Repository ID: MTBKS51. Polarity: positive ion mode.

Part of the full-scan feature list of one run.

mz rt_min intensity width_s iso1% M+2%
616.565 14.62 5.3e1 11 - -
439.396 14.62 5.2e1 7 - -
495.464 14.62 4.2e1 7 - -
434.368 14.62 4.1e1 25 - -
630.583 14.62 3.8e1 12 - -
565.533 14.62 3.7e1 9 - -
502.431 14.63 7.2e1 15 - -
465.417 14.63 6.8e1 4 - -
442.435 14.63 6.2e1 11 - -
491.432 14.63 5.4e1 7 - -
477.410 14.63 5.0e1 6 - -
604.569 14.63 4.8e1 6 - -
514.422 14.63 4.6e1 7 - -
223.989 14.64 9.8e1 26 - -
476.418 14.64 9.4e1 5 - -
465.410 14.64 7.7e1 6 - -
530.451 14.64 5.6e1 6 - -
441.418 14.64 5.4e1 13 - -
463.402 14.64 3.7e1 6 - -
622.602 14.64 3.5e1 9 - -
436.385 14.65 6.2e1 48 - -
469.454 14.65 4.8e1 6 - -
602.553 14.65 4.8e1 12 - -
577.531 14.65 4.3e1 7 - -
561.513 14.65 3.7e1 6 - -
790.564 14.65 3.7e1 7 - -
528.409 14.65 1.1e2 13 - -
658.492 14.65 8.2e1 5 - -
606.583 14.65 5.4e1 4 - -
481.440 14.65 5.3e1 4 - -
422.362 14.65 5.2e1 6 - -
512.503 14.65 3.9e1 6 - -
449.384 14.65 3.6e1 21 - -
716.530 14.65 3.5e1 5 - -
440.413 14.66 1.1e2 8 - -
428.411 14.66 5.4e1 6 - -
366.319 14.66 5.2e1 3 - -
610.600 14.66 4.5e1 9 - -
551.516 14.66 4.2e1 8 - -
425.376 14.66 4.2e1 4 - -
500.414 14.66 3.7e1 6 - -
475.400 14.66 3.6e1 5 - -
486.393 14.66 3.6e1 4 - -
637.290 14.67 1.4e2 8 40 -
529.425 14.67 5.0e1 5 - -
575.530 14.67 3.6e1 5 - -
607.577 14.67 3.5e1 8 - -
256.263 14.68 1.1e2 11 - -
456.441 14.68 6.1e1 3 - -
530.459 14.68 4.8e1 7 - -
545.463 14.68 3.5e1 3 - -
614.473 14.69 8.6e1 5 - -
654.317 14.69 5.0e1 3 - -
521.478 14.69 4.7e1 8 - -
410.348 14.70 9.2e1 7 - -
455.432 14.70 5.2e1 8 - -
394.343 14.70 4.7e1 14 - -
563.515 14.70 4.5e1 3 - -
451.403 14.70 4.2e1 5 - -
549.502 14.70 4.0e1 5 - -
582.570 14.70 4.0e1 4 - -
605.566 14.70 3.7e1 5 - -
158.962 14.70 3.5e1 8 - -
658.498 14.71 8.5e1 8 - -
396.335 14.71 6.7e1 4 - -
546.488 14.71 6.6e1 16 - -
428.421 14.71 4.7e1 10 - -
535.493 14.71 3.7e1 7 - -
476.415 14.71 1.1e2 29 - -
574.522 14.71 5.4e1 5 - -
496.400 14.71 4.9e1 6 - -
483.468 14.71 4.5e1 4 - -
460.377 14.71 3.8e1 7 - -
453.413 14.72 7.3e1 8 - -
243.886 14.72 7.1e1 19 - -
366.314 14.72 6.5e1 6 26 -
595.585 14.72 3.5e1 5 - -
510.484 14.73 8.4e1 8 44 -
584.475 14.73 5.9e1 13 - -
474.398 14.73 5.7e1 10 - -
422.369 14.73 5.2e1 3 - -
493.451 14.74 7.4e1 20 - -
600.495 14.74 7.0e1 5 - -
507.467 14.74 5.6e1 3 - -
411.356 14.74 3.5e1 4 - -
542.438 14.75 8.5e1 8 - -
512.404 14.75 6.5e1 9 - -
590.543 14.75 6.4e1 7 - -
533.472 14.75 5.0e1 12 - -
561.505 14.75 3.9e1 3 - -
589.539 14.75 3.8e1 8 - -
553.546 14.75 3.5e1 6 - -
427.396 14.75 3.4e1 5 - -
462.401 14.76 7.3e1 40 - -
526.513 14.76 6.5e1 4 - -
702.517 14.76 6.4e1 15 - -
634.612 14.76 5.9e1 9 - -
448.388 14.76 5.9e1 11 - -
596.595 14.76 5.5e1 10 - -
491.437 14.76 5.5e1 5 - -
439.397 14.76 5.3e1 8 - -
610.613 14.76 3.9e1 6 - -
143.962 14.76 9.7e1 57 - -
284.911 14.76 5.8e1 14 - -
551.525 14.76 5.4e1 10 - -
577.536 14.76 5.0e1 4 - -
484.482 14.76 5.0e1 12 - -
616.457 14.76 3.8e1 10 - -
554.550 14.78 5.8e1 6 - -
366.319 14.78 5.8e1 4 - -
394.344 14.78 4.2e1 9 - -
145.958 14.78 3.7e1 10 - -
566.547 14.79 9.4e1 15 - -
562.521 14.80 8.6e1 23 - -
580.565 14.80 7.1e1 14 - -
465.418 14.80 6.1e1 7 - -
616.557 14.80 5.1e1 3 - -
624.621 14.80 4.9e1 6 - -
500.417 14.80 4.9e1 11 - -
485.380 14.80 4.0e1 16 - -
578.547 14.81 9.1e1 12 - -
546.491 14.81 8.8e1 5 - -
408.355 14.81 6.5e1 10 - -
565.543 14.81 4.8e1 9 - -
461.376 14.81 3.9e1 8 - -
441.422 14.81 3.8e1 5 - -
424.373 14.82 1.0e2 12 - -
479.429 14.82 8.9e1 10 - -
502.434 14.82 7.6e1 3 - -
556.446 14.82 7.1e1 11 - -
579.553 14.82 6.0e1 8 - -
523.485 14.82 5.7e1 4 - -
437.381 14.82 4.6e1 3 - -
660.613 14.82 4.1e1 10 - -
379.298 14.82 3.8e1 4 - -
589.530 14.82 3.7e1 9 - -
574.509 14.82 7.4e1 5 - -
636.630 14.82 4.1e1 6 - -
443.334 14.82 3.8e1 6 - -
449.383 14.82 3.6e1 7 - -
642.574 14.82 3.6e1 6 - -
470.456 14.83 7.8e1 7 - -
602.538 14.83 7.7e1 4 - -
498.401 14.83 6.0e1 5 - -
610.588 14.83 5.4e1 3 - -
559.490 14.83 3.5e1 9 - -
141.983 14.84 8.8e1 26 - -
526.522 14.84 6.1e1 6 - -
454.359 14.84 5.8e1 4 - -
158.963 14.84 4.1e1 7 - -
270.277 14.85 1.5e2 6 26 -
590.552 14.85 8.0e1 3 - -
606.578 14.85 7.8e1 8 - -
557.458 14.85 4.6e1 11 - -
414.405 14.85 4.4e1 9 - -
609.589 14.85 3.8e1 5 - -
578.556 14.86 9.5e1 4 - -
546.485 14.86 8.6e1 4 - -
450.394 14.86 8.2e1 6 - -
465.410 14.86 8.1e1 6 - -
586.512 14.86 6.4e1 12 - -
602.552 14.86 5.8e1 13 - -
477.418 14.86 5.3e1 13 - -
514.429 14.86 5.1e1 7 - -
620.596 14.87 7.0e1 19 - -
573.489 14.87 6.4e1 5 - -
603.550 14.87 3.9e1 9 - -
265.252 14.87 3.6e1 10 - -
560.501 14.87 8.4e1 4 - -
702.526 14.87 7.3e1 6 - -
441.412 14.87 5.4e1 4 - -
616.568 14.87 5.2e1 9 - -
335.271 14.87 4.9e1 3 - -
554.451 14.87 4.6e1 5 - -
463.399 14.87 4.6e1 9 - -
379.305 14.87 4.5e1 16 - -
515.422 14.87 4.3e1 11 - -
609.601 14.87 3.8e1 4 - -
467.431 14.88 9.3e1 23 - -
502.426 14.88 8.5e1 12 - -
554.544 14.88 7.2e1 7 - -
491.429 14.88 7.1e1 8 - -
558.484 14.88 6.5e1 18 - -
540.436 14.88 6.4e1 14 54 -
648.614 14.88 5.1e1 6 - -
434.368 14.88 5.1e1 12 - -
516.446 14.89 9.1e1 14 - -
535.488 14.89 6.8e1 5 - -
746.556 14.89 5.1e1 5 - -
471.468 14.89 3.5e1 5 - -
401.279 14.90 5.0e1 6 - -
412.388 14.90 4.5e1 5 - -
703.508 14.90 3.6e1 4 - -
532.478 14.91 1.2e2 13 50 -
614.482 14.91 1.1e2 12 - -
495.465 14.91 1.0e2 16 - -
544.474 14.91 8.2e1 18 - -
505.448 14.91 7.9e1 18 - -
451.397 14.91 5.6e1 16 - -
593.565 14.91 5.2e1 12 - -
245.879 14.91 4.1e1 10 - -
421.345 14.91 3.9e1 4 - -
440.346 14.92 7.5e1 14 - -
565.533 14.92 6.7e1 9 - -
411.353 14.92 4.3e1 6 - -
672.508 14.92 3.8e1 4 - -
409.356 14.92 3.8e1 4 - -
488.414 14.93 8.1e1 28 46 -
579.542 14.93 5.9e1 5 - -
605.560 14.93 4.8e1 7 - -
245.883 14.93 4.3e1 7 - -
379.300 14.93 4.1e1 4 - -
284.290 14.93 3.9e1 8 - -
631.594 14.93 3.6e1 5 - -
443.437 14.93 3.4e1 3 - -
584.481 14.93 7.2e1 11 - -
531.459 14.93 6.4e1 4 - -
503.431 14.93 5.8e1 18 - -
394.347 14.93 5.2e1 3 - -
553.541 14.93 4.2e1 8 - -
442.427 14.94 8.1e1 5 - -
549.506 14.94 6.4e1 11 - -
642.572 14.94 4.9e1 5 - -
536.510 14.95 1.4e2 7 - -
526.418 14.95 1.0e2 5 - -
509.474 14.95 9.8e1 5 - -
521.476 14.95 8.6e1 11 - -
608.592 14.95 8.1e1 19 - -
514.426 14.95 6.7e1 5 - -
636.626 14.95 6.4e1 5 - -
474.404 14.95 5.7e1 5 - -
485.378 14.95 4.7e1 4 - -
499.492 14.95 3.9e1 4 - -
603.554 14.95 3.9e1 7 - -
435.354 14.95 3.6e1 4 - -
313.906 14.95 3.5e1 7 - -
544.469 14.96 9.1e1 6 - -
568.561 14.96 8.2e1 11 - -
498.392 14.96 7.5e1 38 - -
436.384 14.96 7.2e1 15 - -
582.575 14.96 6.2e1 7 - -
746.551 14.96 5.1e1 5 - -
473.370 14.96 3.5e1 7 - -
512.503 14.97 6.7e1 9 - -
537.506 14.97 6.0e1 21 - -
610.616 14.97 5.8e1 5 - -
398.364 14.97 3.9e1 7 - -
458.361 14.97 3.5e1 8 - -
516.441 14.98 1.1e2 8 - -
481.445 14.98 1.0e2 6 - -
563.523 14.98 6.7e1 7 - -
621.596 14.98 4.8e1 3 - -
650.638 14.98 4.6e1 7 - -
286.910 14.98 4.5e1 8 - -
471.461 14.98 4.2e1 7 - -
686.512 14.98 4.0e1 9 - -
424.375 14.98 1.0e2 3 - -
530.459 14.98 9.6e1 12 - -
491.428 14.98 8.4e1 4 - -
598.505 14.98 6.4e1 7 - -
401.284 14.98 5.7e1 6 - -
448.385 14.98 5.5e1 4 - -
256.915 14.98 3.5e1 4 - -
538.525 14.99 1.2e2 7 48 -
498.494 14.99 8.4e1 10 - -
549.512 14.99 8.4e1 5 - -
600.532 14.99 7.7e1 6 - -
423.343 14.99 6.5e1 7 - -
607.575 14.99 5.5e1 5 - -
595.582 14.99 4.7e1 7 - -
437.369 14.99 4.5e1 5 - -
629.571 14.99 3.9e1 4 - -
156.989 14.99 3.5e1 5 - -
484.477 15.00 9.3e1 13 - -
442.436 15.00 8.5e1 3 - -
632.600 15.00 7.6e1 10 - -
561.504 15.00 7.2e1 14 - -
380.328 15.00 5.9e1 5 - -
632.593 15.01 8.8e1 6 - -
284.912 15.01 8.8e1 5 - -
453.412 15.01 7.8e1 15 - -
451.391 15.01 6.7e1 8 - -
448.380 15.01 6.1e1 7 - -
567.557 15.01 6.0e1 3 - -
394.338 15.01 5.0e1 6 - -
570.458 15.02 1.4e2 16 - -
554.552 15.02 8.3e1 6 - -
575.520 15.02 6.0e1 7 - -
500.406 15.02 5.3e1 8 - -
599.505 15.02 4.7e1 4 - -
501.408 15.02 4.1e1 7 - -
596.585 15.03 7.7e1 7 - -
644.591 15.03 5.9e1 15 - -
420.353 15.03 4.1e1 9 - -
313.900 15.03 4.0e1 7 - -
608.598 15.03 9.1e1 4 - -
366.315 15.03 6.7e1 18 - -
500.415 15.03 6.1e1 4 - -
605.561 15.03 5.8e1 6 - -
527.426 15.03 5.4e1 25 - -
585.477 15.03 4.9e1 5 - -
633.598 15.03 4.8e1 12 - -
617.566 15.03 4.4e1 3 - -
582.477 15.03 4.0e1 5 - -
469.446 15.04 1.0e2 7 - -
620.585 15.04 8.7e1 3 - -
646.599 15.04 6.8e1 5 - -
145.956 15.04 6.3e1 5 - -
623.606 15.04 5.1e1 6 - -
460.386 15.04 4.7e1 8 - -
414.401 15.04 4.2e1 7 - -
664.661 15.04 3.8e1 3 - -
566.543 15.05 1.4e2 3 - -
634.607 15.05 8.2e1 20 - -
436.377 15.05 7.7e1 5 - -
477.421 15.05 5.7e1 6 - -
526.425 15.06 1.3e2 9 - -
497.477 15.06 8.7e1 8 - -
581.564 15.06 6.5e1 18 - -
624.625 15.06 6.3e1 5 - -
746.541 15.06 5.6e1 8 - -
475.400 15.06 5.2e1 6 - -
804.577 15.06 4.1e1 9 - -
515.431 15.06 4.0e1 3 - -
479.431 15.07 1.0e2 14 - -
284.908 15.07 9.4e1 16 - -
380.315 15.07 4.9e1 4 - -
631.582 15.07 4.6e1 5 - -
441.416 15.07 4.6e1 9 - -
440.352 15.08 1.0e2 14 - -
561.501 15.08 7.8e1 3 - -
545.473 15.08 7.6e1 15 - -
595.571 15.08 6.8e1 4 - -
531.452 15.08 6.7e1 4 - -
554.435 15.08 6.1e1 11 - -
559.494 15.08 6.0e1 6 - -
514.421 15.08 5.7e1 4 - -
674.643 15.08 4.7e1 4 - -
509.476 15.09 1.3e2 9 - -
614.472 15.09 1.1e2 5 - -
568.566 15.09 9.7e1 3 - -
498.386 15.09 8.6e1 5 - -
610.606 15.09 7.9e1 5 - -
423.352 15.09 6.4e1 6 - -
241.887 15.09 5.1e1 26 - -
658.621 15.09 4.3e1 12 - -
631.569 15.09 4.2e1 4 - -
441.347 15.09 3.7e1 7 - -
580.562 15.09 1.2e2 12 - -
445.319 15.09 6.2e1 14 - -
411.357 15.09 5.4e1 4 - -
447.360 15.09 4.7e1 17 - -
149.025 15.09 4.5e1 22 - -
174.966 15.09 4.3e1 9 - -
530.461 15.10 1.3e2 6 - -
554.548 15.10 9.9e1 6 48 -
479.435 15.10 9.8e1 5 - -
616.557 15.10 9.3e1 10 - -
422.366 15.10 8.4e1 28 - -
503.420 15.10 7.3e1 4 - -
408.357 15.10 6.8e1 10 - -
557.473 15.10 6.8e1 5 - -
486.394 15.10 5.6e1 17 - -
654.578 15.10 4.8e1 4 - -
660.473 15.10 3.9e1 7 - -
703.526 15.10 3.8e1 9 - -
438.391 15.11 1.3e2 18 - -
523.490 15.11 1.2e2 13 - -
529.427 15.11 9.2e1 10 - -
505.444 15.11 9.2e1 10 - -
453.414 15.11 8.4e1 3 - -
436.382 15.11 8.1e1 9 - -
589.533 15.11 6.0e1 9 - -
421.345 15.11 5.9e1 3 - -
559.487 15.11 5.7e1 14 - -
541.533 15.11 4.4e1 7 - -
682.604 15.11 3.6e1 6 - -
521.475 15.12 1.2e2 8 - -
658.503 15.12 9.3e1 5 - -
443.324 15.12 5.0e1 9 - -
760.557 15.12 4.8e1 11 - -
446.363 15.12 4.6e1 3 - -
638.645 15.12 4.0e1 6 - -
420.361 15.12 3.8e1 4 - -
565.542 15.13 8.2e1 7 - -
426.401 15.13 6.8e1 18 - -
471.467 15.13 6.4e1 5 - -
437.378 15.13 5.3e1 9 - -
141.959 15.13 5.1e1 13 - -
664.654 15.13 4.7e1 7 - -
597.611 15.13 3.8e1 4 - -
544.474 15.14 1.2e2 7 - -
526.418 15.14 1.1e2 5 - -
428.416 15.14 6.7e1 14 - -
513.507 15.14 4.3e1 5 - -
570.463 15.14 1.6e2 12 - -
141.986 15.14 1.3e2 16 - -
497.482 15.14 1.0e2 5 - -
584.488 15.14 1.0e2 8 - -
445.329 15.14 8.2e1 4 - -
